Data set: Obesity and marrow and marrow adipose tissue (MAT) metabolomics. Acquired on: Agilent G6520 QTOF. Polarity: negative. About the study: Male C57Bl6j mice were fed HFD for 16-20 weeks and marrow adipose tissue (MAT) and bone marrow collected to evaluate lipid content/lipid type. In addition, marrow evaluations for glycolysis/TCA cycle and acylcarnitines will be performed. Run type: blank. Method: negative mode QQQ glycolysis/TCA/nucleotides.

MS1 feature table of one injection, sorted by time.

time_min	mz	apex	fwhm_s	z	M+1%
23.41	398.865	4.8e2	20	-	-
23.41	367.886	3.9e2	7	-	-
23.43	365.891	8.2e2	29	-	-
23.43	515.288	6.2e2	29	-	-
23.43	339.037	4.7e2	25	-	-
23.43	313.910	4.5e2	29	-	-
23.44	313.905	4.2e2	9	-	-
23.46	337.897	6.9e2	6	-	-
23.46	290.909	6.2e2	101	-	-
23.46	444.247	5.6e2	6	-	-
23.49	259.922	4.8e2	13	-	-
23.49	491.271	4.0e2	12	-	-
23.51	470.256	5.2e2	34	-	-
23.53	155.947	7.4e2	38	-	-
23.53	446.237	4.0e2	5	-	-
23.56	412.821	6.8e2	9	-	-
23.58	368.886	4.4e2	23	-	-
23.58	367.891	3.2e2	7	-	-
23.61	337.900	8.2e2	56	-	-
23.61	490.284	4.5e2	23	-	-
23.63	418.224	5.1e2	12	-	-
23.63	504.298	4.2e2	8	-	-
23.64	343.997	6.2e2	38	-	-
23.64	475.841	4.9e2	8	-	-
23.66	365.893	6.9e2	11	-	-
23.66	256.237	5.7e2	24	-	-
23.66	513.298	5.0e2	59	-	-
23.66	119.035	3.7e2	10	-	-
23.66	535.814	3.6e2	18	-	-
23.69	291.088	8.1e2	48	-	-
23.69	284.269	7.1e2	13	-	-
23.69	444.239	6.2e2	8	-	-
23.71	433.299	7.8e2	23	-	-
23.71	477.270	5.7e2	8	-	-
23.71	529.289	4.0e2	7	-	-
23.72	462.266	8.0e2	14	-	-
23.74	338.897	6.7e2	13	-	-
23.74	353.856	4.6e2	18	-	-
23.74	156.945	4.5e2	31	-	-
23.76	329.032	4.6e2	13	-	-
23.77	440.874	5.4e2	63	-	-
23.77	348.879	3.9e2	18	-	-
23.81	195.813	5.8e2	25	-	-
23.82	398.861	5.5e2	17	-	-
23.82	313.912	4.8e2	8	-	-
23.82	444.861	4.6e2	12	-	-
23.82	164.837	4.5e2	10	-	-
23.86	290.905	6.3e2	10	-	-
23.86	430.837	5.9e2	63	-	-
23.86	501.263	4.8e2	26	-	-
23.86	505.281	3.8e2	7	-	-
23.92	504.297	4.0e2	20	-	-
23.92	464.268	3.5e2	23	-	-
23.94	446.237	3.9e2	12	-	-
23.96	397.866	7.8e2	41	-	-
23.97	433.295	7.1e2	19	-	-
23.97	578.820	4.7e2	6	-	-
23.97	477.265	4.3e2	25	-	-
23.97	331.922	3.8e2	6	-	-
24.01	501.269	5.5e2	8	-	-
24.01	490.804	4.4e2	28	-	-
24.04	291.087	7.7e2	26	-	-
24.06	395.866	6.0e2	10	-	-
24.06	444.242	5.8e2	65	-	-
24.06	470.255	5.4e2	7	-	-
24.06	327.019	4.1e2	19	-	-
24.06	348.880	4.0e2	6	-	-
24.06	535.806	3.9e2	7	-	-
24.06	309.100	3.3e2	13	-	-
24.07	372.867	6.4e2	39	-	-
24.09	249.974	3.7e2	12	-	-
24.12	338.899	6.1e2	13	-	-
24.12	339.030	3.2e2	10	-	-
24.14	488.279	5.8e2	6	-	-
24.16	276.931	5.6e2	10	-	-
24.16	444.866	4.8e2	18	-	-
24.17	136.937	5.4e2	56	-	-
24.17	529.291	4.0e2	8	-	-
24.19	289.912	7.5e2	7	-	-
24.19	395.870	5.4e2	12	-	-
24.19	164.836	4.3e2	21	-	-
24.21	257.929	6.5e2	12	-	-
24.21	470.257	4.7e2	24	-	-
24.21	530.316	4.6e2	10	-	-
24.22	488.289	5.8e2	18	-	-
24.22	155.947	5.6e2	13	-	-
24.24	176.048	3.7e2	6	-	-
24.24	235.923	3.5e2	10	-	-
24.27	456.834	5.2e2	49	-	-
24.27	233.060	3.6e2	9	-	-
24.29	276.934	5.4e2	10	-	-
24.29	354.856	3.8e2	6	-	-
24.31	372.870	6.0e2	10	-	-
24.31	475.843	5.1e2	24	-	-
24.32	256.236	5.3e2	30	-	-
24.32	501.269	4.6e2	17	-	-
24.34	284.271	4.4e2	6	-	-
24.35	367.888	4.3e2	38	-	-
24.35	529.297	3.9e2	12	-	-
24.37	257.924	7.0e2	9	-	-
